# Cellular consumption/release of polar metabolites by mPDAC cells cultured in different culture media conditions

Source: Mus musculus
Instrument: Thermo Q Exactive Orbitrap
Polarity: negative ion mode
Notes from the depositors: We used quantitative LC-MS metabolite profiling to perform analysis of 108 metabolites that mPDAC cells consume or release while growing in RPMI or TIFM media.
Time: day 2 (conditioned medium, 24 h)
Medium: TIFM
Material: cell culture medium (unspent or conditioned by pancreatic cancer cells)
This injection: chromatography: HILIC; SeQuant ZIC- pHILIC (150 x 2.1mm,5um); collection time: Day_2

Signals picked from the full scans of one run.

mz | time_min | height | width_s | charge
630.824 | 11.48 | 5.3e4 | 19 | -
532.845 | 11.48 | 5.0e4 | 14 | -
205.054 | 11.48 | 3.9e4 | 11 | -
98.940 | 11.48 | 3.7e4 | 10 | -
301.902 | 11.48 | 3.5e4 | 14 | -
586.759 | 11.48 | 3.4e4 | 16 | -
450.089 | 11.48 | 3.0e4 | 20 | -
88.761 | 11.48 | 2.8e4 | 10 | -
98.815 | 11.48 | 2.8e4 | 12 | -
86.022 | 11.48 | 2.4e4 | 13 | -
94.328 | 11.48 | 2.4e4 | 24 | -
357.002 | 11.50 | 2.0e5 | 23 | -
133.041 | 11.50 | 6.0e4 | 17 | -
188.418 | 11.50 | 4.9e4 | 16 | -
360.118 | 11.50 | 3.0e4 | 18 | -
436.950 | 11.50 | 2.8e4 | 29 | -
99.419 | 11.50 | 2.6e4 | 16 | -
161.047 | 11.52 | 9.2e4 | 25 | -
423.935 | 11.52 | 6.6e4 | 17 | -
362.999 | 11.52 | 4.8e4 | 11 | -
308.971 | 11.54 | 2.0e5 | 19 | -
272.949 | 11.54 | 1.7e5 | 20 | -
320.070 | 11.54 | 9.5e4 | 10 | -
423.941 | 11.54 | 5.7e4 | 19 | -
320.970 | 11.54 | 5.4e4 | 12 | -
325.079 | 11.54 | 5.3e4 | 6 | -
753.670 | 11.54 | 4.7e4 | 13 | -
80.966 | 11.54 | 4.7e4 | 14 | -
387.013 | 11.56 | 1.4e5 | 12 | -
165.021 | 11.56 | 7.7e4 | 34 | -
296.059 | 11.56 | 5.5e4 | 14 | -
312.985 | 11.56 | 3.7e4 | 22 | -
125.025 | 11.56 | 3.4e4 | 18 | -
151.027 | 11.56 | 3.3e4 | 19 | -
418.977 | 11.56 | 3.0e4 | 7 | -
75.009 | 11.56 | 2.0e4 | 6 | -
236.904 | 11.58 | 1.1e5 | 17 | -
315.960 | 11.58 | 6.5e4 | 16 | -
299.017 | 11.58 | 6.2e4 | 13 | -
285.021 | 11.58 | 5.6e4 | 12 | -
159.484 | 11.58 | 5.3e4 | 11 | -
183.056 | 11.58 | 3.9e4 | 12 | -
358.890 | 11.58 | 3.8e4 | 21 | -
423.058 | 11.58 | 2.5e4 | 10 | -
367.108 | 11.58 | 2.5e4 | 6 | -
394.935 | 11.60 | 8.0e4 | 15 | -
135.032 | 11.60 | 4.0e4 | 12 | -
94.994 | 11.60 | 4.0e4 | 12 | -
316.879 | 11.60 | 3.8e4 | 16 | -
222.064 | 11.60 | 2.9e4 | 10 | -
412.028 | 11.60 | 2.7e4 | 16 | -
272.926 | 11.62 | 2.4e5 | 18 | -
410.871 | 11.62 | 1.0e5 | 15 | 1
306.982 | 11.62 | 9.7e4 | 24 | -
394.849 | 11.62 | 8.9e4 | 19 | -
256.912 | 11.62 | 6.3e4 | 17 | -
336.890 | 11.62 | 5.6e4 | 30 | -
181.046 | 11.62 | 3.4e4 | 13 | -
391.949 | 11.62 | 3.3e4 | 22 | -
446.980 | 11.62 | 3.2e4 | 13 | -
290.039 | 11.62 | 3.0e4 | 11 | -
130.088 | 11.62 | 3.0e4 | 17 | -
156.938 | 11.62 | 2.6e4 | 18 | -
174.042 | 11.62 | 2.5e4 | 42 | -
256.919 | 11.62 | 2.5e4 | 19 | -
332.893 | 11.64 | 1.8e5 | 17 | 1
350.904 | 11.64 | 1.7e5 | 16 | 1
355.013 | 11.64 | 1.1e5 | 12 | -
361.010 | 11.64 | 9.6e4 | 13 | -
392.860 | 11.64 | 7.0e4 | 16 | -
255.915 | 11.64 | 6.8e4 | 19 | -
318.981 | 11.64 | 6.7e4 | 24 | -
283.032 | 11.64 | 5.6e4 | 18 | -
428.881 | 11.64 | 3.1e4 | 8 | -
198.993 | 11.64 | 2.8e4 | 6 | -
392.946 | 11.66 | 1.1e5 | 25 | -
313.972 | 11.66 | 1.1e5 | 27 | -
374.850 | 11.66 | 7.3e4 | 13 | -
315.882 | 11.66 | 5.1e4 | 16 | -
360.014 | 11.66 | 2.9e4 | 12 | -
356.864 | 11.66 | 2.6e4 | 13 | -
317.985 | 11.66 | 1.9e4 | 13 | -
278.923 | 11.68 | 3.8e4 | 23 | -
105.039 | 11.68 | 2.3e4 | 23 | -
470.838 | 11.68 | 2.1e4 | 10 | -
235.994 | 11.70 | 1.2e5 | 36 | -
384.960 | 11.70 | 8.7e4 | 22 | -
294.882 | 11.70 | 4.4e4 | 23 | -
368.915 | 11.70 | 4.0e4 | 17 | -
296.872 | 11.70 | 3.3e4 | 18 | -
104.004 | 11.70 | 3.1e4 | 8 | -
220.902 | 11.70 | 2.4e4 | 18 | -
127.012 | 11.70 | 2.0e4 | 6 | -
274.874 | 11.72 | 4.8e4 | 23 | -
235.915 | 11.72 | 4.4e4 | 16 | -
175.026 | 11.72 | 2.9e4 | 19 | -
372.861 | 11.72 | 2.7e4 | 12 | -
294.908 | 11.72 | 2.6e4 | 18 | -
488.849 | 11.72 | 2.5e4 | 8 | -
423.987 | 11.72 | 2.4e4 | 7 | -
408.882 | 11.74 | 1.9e5 | 21 | 1
253.926 | 11.74 | 1.6e5 | 19 | -
254.923 | 11.74 | 1.1e5 | 39 | -
241.003 | 11.74 | 6.1e4 | 33 | -
580.103 | 11.74 | 5.9e4 | 12 | -
393.946 | 11.74 | 2.5e4 | 19 | -
238.987 | 11.74 | 2.4e4 | 19 | -
482.106 | 11.76 | 1.3e5 | 17 | 1
390.872 | 11.76 | 9.0e4 | 17 | 1
175.948 | 11.76 | 8.9e4 | 21 | -
315.968 | 11.76 | 5.9e4 | 16 | -
486.860 | 11.76 | 5.4e4 | 13 | -
332.979 | 11.76 | 4.2e4 | 24 | -
240.549 | 11.76 | 3.9e4 | 15 | -
143.036 | 11.76 | 2.7e4 | 16 | -
176.953 | 11.76 | 2.6e4 | 39 | -
75.009 | 11.76 | 2.6e4 | 62 | -
147.050 | 11.76 | 2.5e4 | 17 | -
196.931 | 11.76 | 2.5e4 | 15 | -
182.998 | 11.76 | 2.4e4 | 17 | -
338.890 | 11.76 | 2.3e4 | 13 | -
292.202 | 11.76 | 2.1e4 | 18 | -
327.073 | 11.76 | 2.1e4 | 15 | -
662.396 | 11.76 | 2.1e4 | 17 | -
358.872 | 11.76 | 2.0e4 | 7 | -
176.945 | 11.78 | 7.4e4 | 18 | -
342.932 | 11.78 | 5.2e4 | 11 | -
224.918 | 11.78 | 4.3e4 | 11 | -
428.890 | 11.78 | 4.0e4 | 17 | -
159.487 | 11.78 | 4.0e4 | 17 | -
410.957 | 11.78 | 3.6e4 | 28 | -
195.073 | 11.78 | 3.4e4 | 10 | -
470.924 | 11.78 | 3.1e4 | 27 | -
434.880 | 11.78 | 2.6e4 | 17 | -
240.007 | 11.78 | 2.1e4 | 17 | -
136.951 | 11.78 | 2.0e4 | 19 | -
331.904 | 11.80 | 1.1e5 | 18 | -
158.945 | 11.80 | 5.8e4 | 22 | -
108.030 | 11.80 | 3.0e4 | 19 | -
260.894 | 11.80 | 2.9e4 | 12 | -
236.912 | 11.80 | 2.7e4 | 41 | -
199.474 | 11.80 | 2.5e4 | 17 | -
512.857 | 11.80 | 2.5e4 | 11 | -
316.965 | 11.80 | 2.1e4 | 28 | -
356.901 | 11.82 | 6.5e4 | 19 | -
265.975 | 11.82 | 6.2e4 | 18 | -
254.930 | 11.82 | 4.0e4 | 17 | -
271.936 | 11.82 | 3.5e4 | 18 | -
71.014 | 11.82 | 3.2e4 | 22 | -
272.934 | 11.82 | 2.7e4 | 15 | -
523.379 | 11.82 | 2.2e4 | 15 | -
462.937 | 11.82 | 2.0e4 | 13 | -
504.871 | 11.84 | 7.3e4 | 19 | 1
332.901 | 11.84 | 6.4e4 | 18 | -
427.893 | 11.84 | 6.0e4 | 21 | -
313.893 | 11.84 | 5.5e4 | 19 | -
329.142 | 11.86 | 5.7e4 | 12 | -
553.721 | 11.86 | 2.5e4 | 8 | -
195.994 | 11.86 | 2.2e4 | 8 | -
159.432 | 11.86 | 1.9e4 | 25 | -
282.965 | 11.88 | 7.8e4 | 21 | -
271.320 | 11.88 | 2.3e4 | 15 | -
606.227 | 11.88 | 2.0e4 | 10 | -
416.969 | 11.90 | 6.6e4 | 12 | -
447.066 | 11.90 | 6.4e4 | 17 | -
357.002 | 11.92 | 1.9e5 | 13 | -
76.971 | 11.92 | 1.3e5 | 24 | -
212.039 | 11.92 | 7.1e4 | 11 | -
180.054 | 11.92 | 7.0e4 | 12 | -
588.947 | 11.92 | 3.8e4 | 17 | -
273.015 | 11.92 | 3.4e4 | 10 | -
523.061 | 11.94 | 1.0e5 | 13 | -
378.985 | 11.94 | 4.8e4 | 12 | -
519.056 | 11.94 | 4.4e4 | 10 | -
393.047 | 11.94 | 3.3e4 | 11 | -
469.048 | 11.94 | 3.2e4 | 16 | -
265.045 | 11.94 | 2.8e4 | 13 | -
300.981 | 11.94 | 2.0e4 | 18 | -
288.962 | 11.96 | 2.0e5 | 15 | 1
154.976 | 11.96 | 1.8e5 | 12 | -
281.007 | 11.96 | 3.9e4 | 11 | -
111.021 | 11.96 | 3.5e4 | 36 | -
234.961 | 11.96 | 3.5e4 | 11 | -
310.933 | 11.96 | 3.4e4 | 11 | -
685.118 | 11.96 | 3.1e4 | 10 | -
434.988 | 11.96 | 2.7e4 | 15 | -
514.909 | 11.96 | 2.6e4 | 22 | -
435.069 | 11.96 | 2.6e4 | 11 | -
137.988 | 11.96 | 2.3e4 | 12 | -
753.675 | 11.96 | 2.2e4 | 18 | -
476.962 | 11.96 | 2.1e4 | 11 | -
400.967 | 11.96 | 2.1e4 | 11 | -
440.977 | 11.96 | 2.0e4 | 12 | -
145.052 | 11.96 | 2.0e4 | 16 | -
312.939 | 11.96 | 2.0e4 | 8 | -
139.977 | 11.96 | 2.0e4 | 23 | -
567.027 | 11.96 | 1.9e4 | 15 | -
226.944 | 11.98 | 2.0e5 | 15 | -
414.981 | 11.98 | 1.9e5 | 17 | -
156.983 | 11.98 | 8.3e4 | 12 | -
444.918 | 11.98 | 7.1e4 | 13 | -
445.019 | 11.98 | 7.0e4 | 12 | -
287.965 | 11.98 | 5.7e4 | 16 | -
232.954 | 11.98 | 5.2e4 | 13 | -
545.043 | 11.98 | 3.8e4 | 16 | -
220.985 | 11.98 | 2.8e4 | 8 | -
369.950 | 11.98 | 2.5e4 | 12 | -
324.922 | 11.98 | 2.3e4 | 11 | -
81.046 | 11.98 | 2.1e4 | 44 | -
168.522 | 11.98 | 2.0e4 | 11 | -
358.954 | 12.00 | 2.1e5 | 17 | 1
510.969 | 12.00 | 2.0e5 | 16 | 1
418.921 | 12.00 | 5.7e4 | 21 | -
263.964 | 12.00 | 2.6e4 | 17 | -
114.021 | 12.00 | 2.0e4 | 45 | -
436.932 | 12.02 | 9.4e4 | 21 | 1
365.944 | 12.02 | 7.4e4 | 13 | -
94.985 | 12.02 | 4.6e4 | 10 | -
170.998 | 12.04 | 1.8e5 | 65 | -
338.005 | 12.04 | 3.0e4 | 13 | -
343.953 | 12.04 | 2.9e4 | 22 | -
415.982 | 12.04 | 2.8e4 | 18 | -
160.963 | 12.04 | 2.1e4 | 15 | -
492.958 | 12.06 | 5.0e4 | 18 | -
116.036 | 12.06 | 2.5e4 | 29 | -
410.880 | 12.06 | 1.9e4 | 19 | -
275.091 | 12.08 | 1.7e5 | 12 | 1
113.056 | 12.08 | 7.6e4 | 53 | -
205.037 | 12.08 | 5.4e4 | 11 | -
159.490 | 12.08 | 3.9e4 | 35 | -
118.052 | 12.08 | 3.4e4 | 55 | -
637.949 | 12.08 | 3.2e4 | 24 | -
184.063 | 12.08 | 3.0e4 | 32 | -
314.890 | 12.08 | 2.4e4 | 23 | -
131.047 | 12.08 | 2.3e4 | 46 | -
221.033 | 12.10 | 1.3e5 | 24 | -
118.994 | 12.10 | 4.6e4 | 71 | -
166.995 | 12.10 | 2.7e4 | 27 | -
143.036 | 12.10 | 2.4e4 | 65 | -
368.062 | 12.10 | 2.1e4 | 13 | -
138.021 | 12.12 | 2.3e4 | 11 | -
499.153 | 12.12 | 2.2e4 | 38 | -
242.105 | 12.12 | 2.2e4 | 19 | -
143.072 | 12.12 | 2.1e4 | 21 | -
865.194 | 12.12 | 2.0e4 | 8 | -
135.946 | 12.14 | 1.4e5 | 19 | -
276.105 | 12.14 | 1.0e5 | 15 | -
332.862 | 12.14 | 4.2e4 | 36 | -
149.010 | 12.14 | 2.6e4 | 12 | -
134.866 | 12.14 | 2.0e4 | 8 | -
252.886 | 12.16 | 1.8e5 | 53 | -
238.130 | 12.16 | 3.3e4 | 70 | -
302.003 | 12.16 | 2.5e4 | 29 | -
255.884 | 12.16 | 2.3e4 | 28 | -
127.949 | 12.16 | 2.0e4 | 57 | -
350.097 | 12.18 | 5.0e4 | 13 | -
474.178 | 12.18 | 4.2e4 | 11 | -
485.137 | 12.18 | 3.4e4 | 27 | -
152.004 | 12.18 | 2.2e4 | 23 | -
270.105 | 12.18 | 2.0e4 | 8 | -
254.884 | 12.20 | 1.9e5 | 50 | -
137.942 | 12.20 | 7.0e4 | 19 | -
414.879 | 12.20 | 5.6e4 | 18 | 1
297.975 | 12.20 | 4.2e4 | 24 | -
231.943 | 12.20 | 4.0e4 | 11 | -
188.094 | 12.20 | 3.6e4 | 35 | -
288.911 | 12.20 | 3.4e4 | 10 | -
350.864 | 12.20 | 3.3e4 | 36 | -
337.901 | 12.20 | 2.4e4 | 36 | -
273.885 | 12.20 | 2.3e4 | 33 | -
154.949 | 12.22 | 2.2e5 | 33 | -
124.008 | 12.22 | 1.2e5 | 24 | -
411.093 | 12.22 | 1.0e5 | 23 | -
195.907 | 12.22 | 7.3e4 | 56 | -
233.926 | 12.22 | 5.7e4 | 21 | -
277.966 | 12.22 | 3.8e4 | 49 | -
209.936 | 12.22 | 3.5e4 | 13 | -
325.187 | 12.22 | 3.2e4 | 24 | -
362.061 | 12.22 | 2.8e4 | 10 | -
335.905 | 12.22 | 2.7e4 | 23 | -
127.012 | 12.22 | 2.6e4 | 36 | -
119.000 | 12.22 | 2.5e4 | 16 | -
171.068 | 12.22 | 2.4e4 | 58 | -
562.862 | 12.22 | 2.3e4 | 11 | -
320.014 | 12.22 | 2.3e4 | 17 | -
194.942 | 12.22 | 2.3e4 | 30 | -
253.079 | 12.22 | 2.2e4 | 23 | -
400.865 | 12.22 | 2.1e4 | 12 | -
662.401 | 12.22 | 2.1e4 | 5 | -
227.131 | 12.22 | 2.0e4 | 34 | -
76.971 | 12.24 | 1.9e5 | 18 | -
174.956 | 12.24 | 1.7e5 | 35 | -
210.933 | 12.24 | 1.1e5 | 18 | -
286.914 | 12.24 | 4.9e4 | 12 | -
234.923 | 12.24 | 3.9e4 | 33 | -
184.970 | 12.24 | 3.5e4 | 24 | -
474.846 | 12.24 | 2.8e4 | 22 | -
236.931 | 12.24 | 2.0e4 | 25 | -
298.120 | 12.26 | 7.3e4 | 13 | -
313.934 | 12.26 | 3.7e4 | 32 | -
311.171 | 12.26 | 3.5e4 | 58 | -
134.974 | 12.26 | 2.8e4 | 28 | -
288.086 | 12.26 | 2.5e4 | 7 | -
192.913 | 12.26 | 2.2e4 | 51 | -
339.203 | 12.26 | 2.1e4 | 22 | -
336.901 | 12.28 | 8.8e4 | 36 | -
205.037 | 12.28 | 5.8e4 | 16 | -
78.919 | 12.28 | 4.8e4 | 41 | -
196.905 | 12.28 | 2.3e4 | 39 | -
239.142 | 12.30 | 5.8e4 | 70 | -
334.960 | 12.30 | 2.8e4 | 11 | -
201.967 | 12.30 | 2.6e4 | 17 | -
212.061 | 12.32 | 1.5e5 | 17 | -
240.075 | 12.32 | 7.0e4 | 25 | -
419.921 | 12.32 | 5.3e4 | 11 | -
147.041 | 12.32 | 5.2e4 | 13 | -
166.968 | 12.32 | 3.2e4 | 12 | -
140.920 | 12.32 | 3.1e4 | 39 | -
115.922 | 12.32 | 2.0e4 | 47 | -
400.910 | 12.34 | 1.5e5 | 12 | -
276.934 | 12.34 | 6.7e4 | 41 | -
203.058 | 12.34 | 2.9e4 | 49 | -
420.918 | 12.34 | 2.4e4 | 16 | -
87.046 | 12.34 | 2.0e4 | 46 | -
169.987 | 12.36 | 4.3e4 | 13 | -
423.975 | 12.36 | 3.0e4 | 6 | -
91.031 | 12.36 | 2.8e4 | 8 | -
382.899 | 12.36 | 2.5e4 | 8 | -
159.547 | 12.36 | 2.0e4 | 8 | -
496.899 | 12.39 | 7.9e4 | 13 | 1
245.954 | 12.39 | 7.6e4 | 11 | -
156.938 | 12.39 | 7.1e4 | 12 | -
324.929 | 12.39 | 4.2e4 | 15 | -
138.981 | 12.39 | 3.2e4 | 13 | -
132.869 | 12.39 | 3.0e4 | 49 | -
226.944 | 12.41 | 1.7e5 | 15 | -
148.966 | 12.41 | 8.7e4 | 13 | -
323.932 | 12.41 | 6.3e4 | 13 | -
353.152 | 12.41 | 6.2e4 | 15 | -
115.005 | 12.41 | 6.1e4 | 19 | -
306.069 | 12.41 | 4.8e4 | 12 | -
478.888 | 12.41 | 3.4e4 | 11 | -
255.094 | 12.41 | 3.0e4 | 12 | -
94.990 | 12.41 | 2.9e4 | 24 | -
120.013 | 12.41 | 2.6e4 | 38 | -
865.180 | 12.41 | 2.1e4 | 11 | -
150.080 | 12.41 | 2.0e4 | 52 | -
633.134 | 12.43 | 1.3e5 | 15 | -
655.116 | 12.43 | 5.1e4 | 15 | -
243.049 | 12.43 | 4.4e4 | 13 | -
677.099 | 12.43 | 4.0e4 | 15 | -
105.937 | 12.43 | 3.7e4 | 86 | -
401.911 | 12.43 | 2.7e4 | 13 | -
709.129 | 12.43 | 2.7e4 | 10 | -
185.966 | 12.43 | 2.3e4 | 61 | -
631.219 | 12.45 | 2.0e5 | 12 | -
315.105 | 12.45 | 1.4e5 | 11 | -
158.011 | 12.45 | 6.0e4 | 42 | -
630.215 | 12.45 | 5.2e4 | 10 | -
342.940 | 12.45 | 3.7e4 | 19 | -
299.112 | 12.45 | 2.3e4 | 7 | -
184.038 | 12.45 | 2.1e4 | 12 | -
330.864 | 12.47 | 3.4e4 | 42 | -
305.573 | 12.49 | 1.1e5 | 11 | -
634.136 | 12.49 | 3.6e4 | 12 | -
653.200 | 12.49 | 2.4e4 | 15 | -
134.866 | 12.49 | 2.0e4 | 10 | -
227.080 | 12.51 | 1.6e5 | 13 | -
94.978 | 12.51 | 6.1e4 | 15 | -
90.995 | 12.51 | 6.0e4 | 15 | -
264.962 | 12.51 | 5.0e4 | 11 | -
366.930 | 12.51 | 4.4e4 | 7 | -
256.993 | 12.51 | 3.6e4 | 23 | -
91.041 | 12.51 | 2.8e4 | 25 | -
140.073 | 12.51 | 2.5e4 | 11 | -
116.026 | 12.51 | 2.2e4 | 24 | -
265.150 | 12.51 | 2.1e4 | 10 | -
285.124 | 12.53 | 6.3e4 | 13 | -
311.904 | 12.53 | 6.3e4 | 30 | -
312.902 | 12.53 | 4.4e4 | 11 | -
492.188 | 12.53 | 3.5e4 | 8 | -
423.930 | 12.53 | 2.6e4 | 7 | -
156.945 | 12.53 | 2.5e4 | 11 | -
293.893 | 12.53 | 2.4e4 | 10 | -
372.869 | 12.53 | 2.2e4 | 11 | -
396.869 | 12.53 | 2.0e4 | 6 | -
88.989 | 12.55 | 2.2e5 | 13 | -
235.956 | 12.55 | 1.6e5 | 33 | -
262.955 | 12.55 | 1.5e5 | 13 | -
270.105 | 12.55 | 1.3e5 | 12 | -
116.929 | 12.55 | 1.1e5 | 44 | -
352.113 | 12.55 | 1.1e5 | 12 | -
292.894 | 12.55 | 1.1e5 | 10 | -
272.885 | 12.55 | 1.1e5 | 58 | -
370.872 | 12.55 | 9.9e4 | 28 | -
288.952 | 12.55 | 9.4e4 | 11 | -
80.917 | 12.55 | 4.9e4 | 50 | -
340.933 | 12.55 | 4.8e4 | 10 | -
484.884 | 12.55 | 4.6e4 | 10 | -
562.862 | 12.55 | 2.1e4 | 8 | -
